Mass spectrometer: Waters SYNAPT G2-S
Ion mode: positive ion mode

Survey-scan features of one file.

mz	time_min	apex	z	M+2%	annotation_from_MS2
731.4615	8.74	3.6e4	2	-
589.8978	8.74	2.5e4	-	-
558.6774	8.74	2.1e4	-	-
706.9709	8.74	1.9e4	2	-
573.3520	8.74	1.5e4	3	-
622.0506	8.74	1.0e4	-	-
827.0227	8.74	1.0e4	2	-
636.7264	8.74	7.9e3	-	-
696.4251	8.74	6.1e3	1	-
739.9518	8.74	5.6e3	2	-
667.4185	8.74	5.1e3	-	-
653.4060	8.74	4.1e3	-	-
843.5251	8.74	3.6e3	-	-
700.4323	8.74	3.5e3	-	-
203.1640	8.74	3.2e3	-	-
719.4445	8.74	2.7e3	-	-
266.1780	8.74	2.3e3	-	-
570.3624	8.80	9.1e4	1	-
665.4226	8.80	8.4e4	2	-
782.4956	8.80	3.0e4	2	-
662.9448	8.80	2.5e4	-	-
654.4291	8.80	1.4e4	-	-
607.7092	8.80	1.2e4	-	-
592.6988	8.80	1.1e4	3	-
780.0161	8.80	1.0e4	2	-
673.9125	8.80	1.0e4	-	-
812.5024	8.80	7.0e3	1	-
159.1380	8.80	6.2e3	-	-
591.3781	8.80	4.8e3	-	-
656.0737	8.80	4.8e3	3	-
288.1910	8.80	2.4e3	-	-
496.3379	8.88	4.1e6	1	-	LPC 16:0, C24H50NO7P [M+H]+
518.3196	8.88	5.3e5	1	-	C24H50NNaO7P+
478.3271	8.88	9.6e4	-	-
643.4098	8.88	5.7e4	1	-
184.0730	8.88	4.8e4	-	-
104.1073	8.88	3.8e4	-	-
738.4689	8.88	3.8e4	1	-
760.4820	8.88	2.7e4	-	-
735.9902	8.88	1.6e4	-	-
649.4162	8.88	4.6e3	-	-
131.1068	8.88	2.4e3	-	-
599.3838	8.95	7.5e4	2	-
621.3971	8.95	7.1e4	-	-
694.4432	8.95	5.7e4	2	-
526.3374	8.95	3.9e4	-	-
596.9056	8.95	2.0e4	2	-
691.9643	8.95	1.9e4	2	-
713.9777	8.95	1.8e4	2	-
812.0176	8.95	1.4e4	2	-
724.4449	8.95	1.1e4	-	-
612.0466	8.95	1.0e4	-	-
608.3733	8.95	5.8e3	-	-
675.4195	8.95	5.4e3	-	-
690.4309	8.95	4.5e3	-	-
676.0813	8.95	3.7e3	-	-
668.4234	8.95	3.7e3	-	-
595.7177	8.95	3.6e3	-	-
712.4555	8.95	2.8e3	-	-
103.0755	8.95	2.4e3	-	-
522.3526	9.03	3.1e6	1	-	LPC 18:1, C26H52NO7P [M+H]+
672.4299	9.03	5.6e4	1	-
577.3703	9.03	4.8e4	-	-
767.4893	9.03	2.8e4	2	-
669.9513	9.03	2.1e4	2	-
789.5027	9.03	1.9e4	-	-
683.9623	9.03	1.5e4	-	-
765.0104	9.03	1.2e4	2	-
585.3571	9.03	8.4e3	-	-
703.4324	9.03	5.5e3	-	-
699.4288	9.03	2.4e3	-	-
650.4168	9.09	5.6e4	-	-
745.4764	9.09	3.3e4	-	-
647.9387	9.09	2.1e4	-	-
720.9841	9.09	1.5e4	2	-
742.9968	9.09	1.3e4	-	-
636.3931	9.09	1.1e4	-	-
556.3612	9.09	1.1e4	-	-
753.4642	9.09	1.0e4	1	-
840.5355	9.09	1.0e4	-	-
631.3927	9.09	8.7e3	-	-
731.4518	9.09	8.4e3	1	-
646.4060	9.09	7.5e3	-	-
659.4051	9.09	6.2e3	-	-
628.4035	9.16	5.0e4	2	-
815.5079	9.16	4.7e4	-	-
606.3907	9.16	4.0e4	-	-
701.4507	9.16	3.9e4	1	-
723.4626	9.16	3.7e4	2	-
698.9721	9.16	1.7e4	-	-
796.5093	9.16	1.6e4	2	-
818.5212	9.16	1.4e4	-	-
709.4398	9.16	1.2e4	-	-
817.5149	9.16	8.2e3	-	-
794.0283	9.16	6.2e3	2	-
816.0415	9.16	4.3e3	-	-
727.4562	9.24	7.0e5	1	-
722.5004	9.24	1.8e5	-	-
771.4820	9.24	1.8e5	1	11
685.4360	9.24	1.1e5	-	-
766.5264	9.24	4.2e4	-	-
679.4369	9.24	3.0e4	1	-
662.4486	9.24	2.4e4	-	-
749.4984	9.24	2.1e4	1	-
774.4955	9.24	1.8e4	2	-
676.9588	9.24	1.1e4	2	-
772.0141	9.24	7.7e3	-	-
688.4261	9.24	4.9e3	-	-
701.5545	9.24	4.3e3	-	-
551.3523	9.30	1.2e6	1	-	C29H52NaO8+
463.3005	9.30	8.5e5	-	-
595.3785	9.30	4.9e5	1	-
546.3969	9.30	2.0e5	-	-
611.3522	9.30	1.6e5	-	-
590.4230	9.30	1.2e5	-	-
618.4535	9.30	1.2e5	-	-
730.4698	9.30	2.4e4	2	-
752.4828	9.30	1.8e4	-	-
133.0859	9.30	1.1e4	-	-
764.5180	9.30	1.0e4	-	-
177.1119	9.30	8.2e3	-	-
847.5381	9.30	7.8e3	-	-
826.0295	9.30	7.7e3	2	-
803.5247	9.30	7.0e3	-	-
808.5789	9.39	8.1e4	1	23
741.4712	9.39	3.1e4	1	-
708.4559	9.39	2.2e4	-	-
786.5002	9.39	1.5e4	-	-
829.5210	9.39	1.4e4	1	-
824.5546	9.39	1.1e4	1	44
395.3653	9.39	9.6e3	-	-
828.5428	9.39	7.5e3	-	-
621.3849	9.39	7.4e3	-	-
762.5873	9.39	6.9e3	-	-
716.9455	9.39	5.9e3	2	-
744.5496	9.39	5.9e3	-	-
783.5094	9.39	5.8e3	-	-
719.4544	9.39	4.9e3	-	-
747.4836	9.39	4.8e3	-	-
732.4768	9.39	4.3e3	-	-
833.5208	9.39	4.3e3	-	-
756.5494	9.39	4.0e3	-	-
191.1276	9.39	3.7e3	-	-
782.5648	9.45	5.5e5	1	-
786.5958	9.45	9.1e4	1	25	PC 36:2, C44H84NO8P [M+H]+
653.4196	9.45	5.7e4	-	-
697.4465	9.45	2.8e4	-	-
686.4427	9.45	2.0e4	-	-
812.6106	9.45	1.6e4	1	29
759.4864	9.45	1.5e4	2	-
803.5131	9.45	1.1e4	2	-
694.4314	9.45	9.5e3	1	-
726.4621	9.45	6.7e3	-	-
757.4626	9.45	6.2e3	-	-
779.5243	9.45	6.2e3	-	-
734.4712	9.45	5.7e3	-	-
704.4470	9.45	5.4e3	-	-
809.5181	9.45	5.4e3	-	-
689.4354	9.45	5.2e3	-	-
693.4422	9.45	4.9e3	-	-
735.4580	9.45	4.7e3	-	-
770.4834	9.45	3.7e3	-	-
147.1016	9.45	3.6e3	-	-
682.4374	9.45	3.2e3	-	-
524.3689	9.53	3.8e6	1	-	LPC 18:0, C26H54NO7P [M+H]+
546.3505	9.53	5.5e5	1	-	LPC 18:0, C26H54NO7P [M+Na]+
184.0730	9.53	3.5e4	-	-
813.6794	9.53	1.9e4	1	-
737.4753	9.53	1.5e4	1	-
787.6638	9.53	1.4e4	1	-
815.6930	9.53	1.2e4	1	-
664.4303	9.53	1.2e4	-	-
689.5561	9.53	9.5e3	-	-
832.5353	9.53	7.7e3	-	-
829.5397	9.53	7.1e3	-	-
801.5181	9.53	7.0e3	-	-
827.5396	9.53	6.3e3	-	-
799.5030	9.53	5.9e3	-	-
814.5091	9.53	5.6e3	-	-
792.5001	9.53	5.5e3	-	-
814.5262	9.53	5.2e3	-	-
777.4865	9.53	5.0e3	2	-
739.4489	9.53	4.7e3	-	-
736.4653	9.53	4.6e3	-	-
650.4059	9.53	4.4e3	-	-
842.5369	9.53	3.9e3	-	-
838.5430	9.53	3.9e3	-	-
660.4157	9.53	3.6e3	-	-
758.4956	9.53	3.5e3	2	-
803.4965	9.53	3.3e3	-	-
700.9482	9.53	2.8e3	-	-
715.4615	9.60	1.4e4	-	-
788.5136	9.60	1.1e4	1	-
810.5205	9.60	1.0e4	-	-
758.4783	9.60	8.8e3	-	-
720.4484	9.60	8.5e3	-	-
795.5157	9.60	8.3e3	-	-
793.4954	9.60	7.5e3	-	-
835.6605	9.60	7.2e3	-	-
757.4827	9.60	7.0e3	-	-
733.4630	9.60	7.0e3	-	-
756.4728	9.60	6.9e3	-	-
713.4526	9.60	6.9e3	-	-
721.4487	9.60	6.8e3	-	-
782.4880	9.60	6.6e3	1	-
826.5154	9.60	6.5e3	-	-
808.5041	9.60	6.3e3	-	-
784.5021	9.60	6.2e3	-	-
811.6620	9.60	6.2e3	-	-
764.4806	9.60	6.2e3	-	-
813.5228	9.60	6.1e3	-	-
765.4772	9.60	6.1e3	-	-
801.5035	9.60	6.0e3	-	-
714.4481	9.60	6.0e3	-	-
798.5371	9.60	6.0e3	-	-
827.5107	9.60	5.8e3	-	-
719.4665	9.60	5.7e3	-	-
809.6465	9.60	5.6e3	-	-
825.5204	9.60	5.5e3	-	-
802.5050	9.60	5.5e3	-	-
763.4725	9.60	5.4e3	-	-
762.9838	9.60	5.4e3	-	-
783.4767	9.60	5.4e3	-	-
794.5161	9.60	5.3e3	-	-
706.4555	9.60	5.3e3	-	-
774.4811	9.60	5.3e3	-	-
806.5012	9.60	5.1e3	-	-
785.5150	9.60	5.1e3	-	-
805.5030	9.60	5.0e3	-	-
691.4404	9.60	4.9e3	-	-
807.5068	9.60	4.9e3	-	-
773.9957	9.60	4.8e3	-	-
790.4906	9.60	4.7e3	-	-
785.6486	9.60	4.6e3	-	-
703.4424	9.60	4.5e3	-	-
834.5250	9.60	4.4e3	-	-
735.4869	9.60	4.4e3	-	-
667.4201	9.60	4.3e3	-	-
718.4587	9.60	4.1e3	-	-
747.4704	9.60	4.0e3	-	-
843.5435	9.60	3.9e3	-	-
759.4641	9.60	3.7e3	-	-
681.4330	9.60	3.7e3	-	-
728.7885	9.60	3.5e3	-	-
753.9869	9.60	3.4e3	-	-
777.5101	9.60	3.4e3	-	-
769.4765	9.60	3.2e3	-	-
804.5468	9.66	1.8e5	1	-
820.5209	9.66	5.4e4	1	-
820.5809	9.66	9.5e3	1	-
749.4722	9.66	8.6e3	-	-
828.5274	9.66	8.0e3	-	-
781.4980	9.66	7.9e3	-	-
725.4615	9.66	7.5e3	-	-
778.4911	9.66	7.5e3	-	-
755.4753	9.66	7.4e3	-	-
744.4685	9.66	7.2e3	-	-
839.5390	9.66	7.0e3	-	-
711.4527	9.66	6.4e3	-	-
754.4827	9.66	6.2e3	-	-
732.4628	9.66	6.1e3	-	-
705.4467	9.66	6.1e3	-	-
751.4818	9.66	6.0e3	-	-
816.5250	9.66	5.7e3	-	-
779.4851	9.66	5.5e3	-	-
845.5388	9.66	5.2e3	-	-
809.5320	9.66	5.1e3	-	-
800.4951	9.66	4.9e3	-	-
736.4786	9.66	4.9e3	-	-
641.5084	9.66	4.9e3	-	-
170.0964	9.66	4.7e3	-	-
685.4245	9.66	4.6e3	-	-
729.4700	9.66	4.6e3	-	-
788.4869	9.66	4.5e3	-	-
748.4843	9.66	4.5e3	-	-
831.5500	9.66	4.3e3	-	-
841.5445	9.66	4.1e3	-	-
695.4186	9.66	4.1e3	-	-
773.4794	9.66	3.7e3	-	-
846.5358	9.74	1.2e4	1	-
766.4900	9.74	7.3e3	-	-
722.4667	9.74	7.0e3	2	-
755.4911	9.74	6.7e3	-	-
777.4971	9.74	6.6e3	-	-
842.5640	9.74	5.1e3	-	-
835.5322	9.74	4.7e3	1	103
791.4892	9.74	4.2e3	-	-
744.4876	9.74	4.0e3	-	-
770.9874	9.74	2.9e3	-	-
369.3501	9.80	7.4e4	1	-	C27H45+
830.5601	9.80	3.1e4	1	23
792.5854	9.80	1.4e4	-	-
834.5933	9.80	1.1e4	1	-
818.6003	9.80	8.2e3	-	-
780.4998	9.80	4.2e3	-	-
780.5472	9.89	1.0e6	1	-
784.5789	9.89	1.6e5	1	-
806.5613	9.89	1.3e5	1	-	C44H82NNaO8P+
732.5497	9.89	4.6e4	1	12
754.5307	9.89	4.1e4	-	-
798.5244	9.89	3.8e4	-	-
822.5296	9.89	2.6e4	1	-
721.4730	9.89	2.4e4	-	-
824.5400	9.89	1.2e4	-	-
770.5049	9.89	1.1e4	1	65
758.5654	9.95	1.2e6	1	11	C42H81NO8P+
810.5073	9.95	2.3e3	-	-
819.3285	9.95	2.2e3	-	-
751.4924	10.03	2.9e3	-	-
759.6499	10.03	1.9e3	-	-
781.0485	10.09	1.0e4	-	-
806.5157	10.09	4.2e3	-	-
802.5234	10.09	3.4e3	-	-
762.5783	10.09	3.0e3	-	-
827.5234	10.09	2.7e3	-	-
821.5145	10.09	2.5e3	-	-
799.5161	10.15	5.9e3	-	-
775.4984	10.15	4.6e3	-	-
801.5073	10.15	3.7e3	-	-
700.4453	10.15	3.0e3	-	-
752.4712	10.15	2.9e3	-	-
804.5397	10.15	2.4e3	-	-
714.4544	10.15	2.3e3	-	-
810.2740	10.15	2.1e3	-	-
703.5710	10.23	9.1e3	1	-
737.4554	10.23	6.2e3	-	-
796.5209	10.29	2.0e5	1	-
799.5263	10.29	1.1e4	-	-
725.5526	10.29	6.8e3	-	-
739.4841	10.38	3.2e3	-	-
812.5251	10.38	2.6e3	-	-
799.1053	10.38	2.3e3	-	-
790.5247	10.38	2.2e3	-	-
842.7333	10.38	1.9e3	-	-
815.0155	10.38	1.9e3	-	-
848.5381	10.44	9.5e3	1	-
769.4884	10.44	4.4e3	-	-
824.5338	10.44	4.1e3	-	-
740.4732	10.44	3.9e3	-	-
718.6085	10.44	3.8e3	-	-
756.4798	10.44	3.5e3	-	-
791.5103	10.44	3.4e3	2	-
743.4661	10.44	3.4e3	-	-
753.4659	10.44	3.3e3	-	-
787.5115	10.44	3.2e3	-	-
823.5137	10.44	2.9e3	-	-
702.4447	10.44	2.6e3	-	-
757.4923	10.44	2.4e3	-	-
784.2964	10.44	2.3e3	-	-
797.2932	10.44	2.1e3	-	-
841.5340	10.44	2.0e3	-	-
708.4547	10.52	4.8e3	-	-
722.4635	10.52	4.6e3	-	-
742.4830	10.52	4.3e3	-	-
781.4865	10.52	4.1e3	-	-
793.5172	10.52	4.0e3	1	-
754.4905	10.52	3.9e3	-	-
697.4359	10.52	3.9e3	-	-
830.5334	10.52	3.6e3	-	-
842.5407	10.52	3.5e3	-	-
835.5414	10.52	3.3e3	-	-
714.4707	10.52	3.1e3	-	-
736.2827	10.52	3.1e3	-	-
749.4679	10.52	3.0e3	-	-
781.2977	10.52	3.0e3	-	-
733.4740	10.52	3.0e3	-	-
686.4392	10.52	2.9e3	-	-
782.5100	10.52	2.8e3	-	-
703.4406	10.52	2.7e3	1	107
798.9131	10.52	2.7e3	-	-
828.0342	10.52	2.6e3	2	-
765.9922	10.52	2.5e3	-	-
700.4484	10.52	2.5e3	-	-
804.7169	10.52	2.1e3	-	-
760.0965	10.52	2.0e3	-	-
751.8748	10.52	1.9e3	-	-
734.4688	10.58	5.7e3	-	-
774.4951	10.58	3.8e3	-	-
782.5030	10.58	2.9e3	-	-
745.4646	10.58	2.7e3	-	-
800.4985	10.58	2.7e3	-	-
734.2691	10.58	2.7e3	-	-
763.8817	10.58	2.5e3	-	-
801.5260	10.58	2.5e3	-	-
759.2645	10.58	2.4e3	-	-
794.2953	10.58	2.3e3	-	-
733.2831	10.58	2.2e3	-	-
765.0748	10.58	2.2e3	-	-
714.4436	10.58	2.1e3	-	-
810.7142	10.58	2.0e3	-	-
754.0891	10.58	1.9e3	-	-
787.2939	10.58	1.9e3	-	-
743.0734	10.58	1.9e3	-	-
722.9590	10.58	1.8e3	-	-
822.5322	10.64	8.8e3	-	-
793.5064	10.64	3.7e3	-	-
711.5060	10.64	3.0e3	-	-
695.4553	10.64	3.0e3	-	-
785.9979	10.64	2.9e3	-	-
776.5062	10.64	2.8e3	-	-
